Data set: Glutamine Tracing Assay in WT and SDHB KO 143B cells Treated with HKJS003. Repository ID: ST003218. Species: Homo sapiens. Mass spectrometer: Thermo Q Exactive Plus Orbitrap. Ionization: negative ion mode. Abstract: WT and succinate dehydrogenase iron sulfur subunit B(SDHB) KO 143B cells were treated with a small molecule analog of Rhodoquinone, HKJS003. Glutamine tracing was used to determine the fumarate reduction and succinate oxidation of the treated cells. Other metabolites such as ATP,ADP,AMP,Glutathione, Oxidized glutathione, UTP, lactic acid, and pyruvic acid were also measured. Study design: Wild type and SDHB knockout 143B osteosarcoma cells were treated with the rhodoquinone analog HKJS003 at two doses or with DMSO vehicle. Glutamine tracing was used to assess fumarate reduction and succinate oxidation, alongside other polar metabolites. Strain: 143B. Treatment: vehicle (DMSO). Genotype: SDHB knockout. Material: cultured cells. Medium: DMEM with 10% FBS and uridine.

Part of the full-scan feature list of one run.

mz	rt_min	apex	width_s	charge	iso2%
241.084	8.35	1.3e5	3	-	-
127.014	8.35	1.3e5	17	-	-
294.111	8.35	1.3e5	4	-	-
251.105	8.35	1.3e5	4	-	-
226.073	8.35	1.3e5	4	-	-
252.100	8.35	1.3e5	4	-	-
227.069	8.35	1.3e5	4	-	-
187.072	8.35	1.2e5	8	-	-
112.998	8.35	1.2e5	7	-	-
257.116	8.35	1.2e5	4	-	-
249.089	8.35	1.2e5	4	-	-
259.095	8.35	1.2e5	4	-	-
273.000	8.35	1.0e5	15	-	-
270.111	8.35	1.0e5	4	-	-
267.100	8.35	1.0e5	4	-	-
273.111	8.35	9.9e4	4	-	-
227.105	8.35	9.8e4	4	-	-
236.078	8.35	9.7e4	7	-	-
226.109	8.35	9.5e4	4	-	-
253.121	8.35	9.4e4	4	-	-
240.120	8.35	9.4e4	4	-	-
282.111	8.35	9.3e4	4	-	-
277.095	8.35	9.3e4	4	-	-
242.069	8.35	9.0e4	4	-	-
226.084	8.35	8.8e4	6	-	-
231.088	8.35	8.5e4	4	-	-
269.080	8.35	8.3e4	4	-	-
222.079	8.35	8.2e4	4	-	-
266.116	8.35	8.0e4	4	-	-
698.080	8.35	7.8e4	14	-	-
238.085	8.35	7.7e4	6	-	-
258.100	8.35	7.7e4	4	-	-
256.085	8.35	7.7e4	4	-	-
246.100	8.35	7.6e4	4	-	-
271.095	8.35	7.6e4	8	-	-
252.089	8.35	7.4e4	4	-	-
281.116	8.35	7.3e4	4	-	-
279.100	8.35	7.3e4	4	-	-
315.122	8.35	7.3e4	4	-	-
452.137	8.36	8.9e4	16	-	-
302.100	8.38	4.5e5	11	1	3
196.075	8.38	2.4e5	11	-	-
113.034	8.38	2.3e5	17	-	-
494.190	8.38	2.0e5	10	-	-
180.066	8.38	1.9e5	11	-	-
146.024	8.38	1.9e5	52	-	-
236.073	8.38	1.5e5	12	-	-
117.055	8.38	1.4e5	54	-	-
309.110	8.38	1.1e5	13	-	-
141.091	8.38	1.1e5	8	-	-
218.103	8.38	1.1e5	21	-	-
192.052	8.38	9.3e4	7	-	-
297.973	8.38	7.2e4	4	-	-
446.066	8.38	6.9e4	16	-	-
272.008	8.38	6.1e4	4	-	-
544.044	8.38	5.9e4	10	-	-
266.089	8.38	5.6e4	11	-	-
430.955	8.38	5.5e4	8	-	-
250.026	8.38	5.3e4	4	-	-
171.042	8.40	3.3e5	11	-	-
232.059	8.40	2.9e5	11	-	-
137.053	8.40	2.9e5	13	-	-
152.085	8.40	2.8e5	4	-	-
164.071	8.40	2.7e5	239	-	-
318.088	8.40	1.4e5	5	-	-
319.085	8.40	1.2e5	6	-	-
147.069	8.40	1.1e5	9	-	-
285.271	8.40	1.0e5	21	-	-
121.032	8.40	9.0e4	18	-	-
234.066	8.40	8.9e4	8	-	-
147.076	8.40	7.1e4	7	-	-
333.060	8.40	6.7e4	18	-	-
315.044	8.40	6.2e4	18	-	-
131.083	8.43	4.4e5	47	-	-
235.075	8.43	2.4e5	14	-	-
145.069	8.43	1.3e5	13	-	-
99.044	8.43	1.3e5	14	-	-
123.044	8.43	1.3e5	21	-	-
313.071	8.43	1.3e5	5	-	-
117.068	8.43	1.3e5	17	-	-
173.055	8.43	1.2e5	14	-	-
168.042	8.43	1.2e5	7	-	-
83.013	8.43	1.1e5	13	-	-
474.132	8.43	8.6e4	18	-	-
94.992	8.43	7.0e4	11	-	-
340.070	8.43	6.8e4	6	-	-
335.053	8.43	6.7e4	8	-	-
502.197	8.43	9.6e4	11	-	-
363.118	8.43	6.0e4	7	-	-
113.023	8.45	1.6e5	13	-	-
126.055	8.45	1.5e5	10	-	-
368.135	8.45	9.2e4	7	-	-
173.118	8.45	7.8e4	7	-	-
114.901	8.45	7.6e4	6	-	-
103.998	8.45	7.4e4	7	-	-
105.018	8.45	7.3e4	10	-	-
369.132	8.45	7.0e4	7	-	-
377.086	8.45	5.5e4	7	-	-
453.074	8.45	7.2e4	9	-	-
341.109	8.47	3.4e5	10	1	-
